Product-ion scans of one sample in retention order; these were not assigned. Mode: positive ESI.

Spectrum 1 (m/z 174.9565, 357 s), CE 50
[42.961, 100]
[130.709, 84]
[80.951, 75]

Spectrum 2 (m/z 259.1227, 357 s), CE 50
[167.073, 100]
[149.521, 70]
[97.163, 66]
[66.673, 63]

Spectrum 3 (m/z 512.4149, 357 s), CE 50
[89.907, 100]
[59.569, 100]
[65.971, 94]
[478.451, 89]
[59.196, 88]
[99.719, 82]

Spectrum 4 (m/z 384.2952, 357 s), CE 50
[59.049, 100]
[67.075, 92]
[352.068, 91]
[95.102, 89]
[213.187, 88]
[57.083, 84]
[95.116, 82]

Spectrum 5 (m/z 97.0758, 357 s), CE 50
[97.076, 100]
[61.163, 8]

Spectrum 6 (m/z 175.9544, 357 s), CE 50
[134.927, 100]
[65.017, 88]
[104.931, 78]
[110.108, 73]

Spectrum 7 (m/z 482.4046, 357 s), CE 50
[178.098, 100]
[291.181, 93]
[94.857, 86]
[340.070, 83]

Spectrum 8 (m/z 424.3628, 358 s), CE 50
[77.533, 100]
[86.736, 88]
[72.459, 86]
[66.290, 82]
[65.133, 79]
[70.133, 77]

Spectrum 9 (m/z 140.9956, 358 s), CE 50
[55.415, 100]
[101.314, 93]
[113.664, 88]
[108.464, 87]
[50.735, 86]
[82.447, 83]
[51.628, 82]

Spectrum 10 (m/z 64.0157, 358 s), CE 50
[52.403, 100]
[45.008, 100]
[53.516, 96]
[58.735, 94]
[41.548, 94]
[59.379, 93]
[50.218, 89]
[45.710, 89]
[54.681, 88]
[61.140, 87]
[51.510, 86]
[51.834, 85]
[54.924, 84]
[58.651, 83]
[59.977, 83]
[40.203, 82]
[53.300, 82]
[49.324, 81]
[41.990, 78]
[54.936, 77]
[49.996, 76]

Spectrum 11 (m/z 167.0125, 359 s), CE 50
[46.633, 100]
[84.960, 97]
[43.317, 94]
[44.899, 91]

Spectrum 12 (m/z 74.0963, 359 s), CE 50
[46.668, 100]

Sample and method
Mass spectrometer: Thermo Orbitrap Exploris 240
This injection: run type: blank
Project: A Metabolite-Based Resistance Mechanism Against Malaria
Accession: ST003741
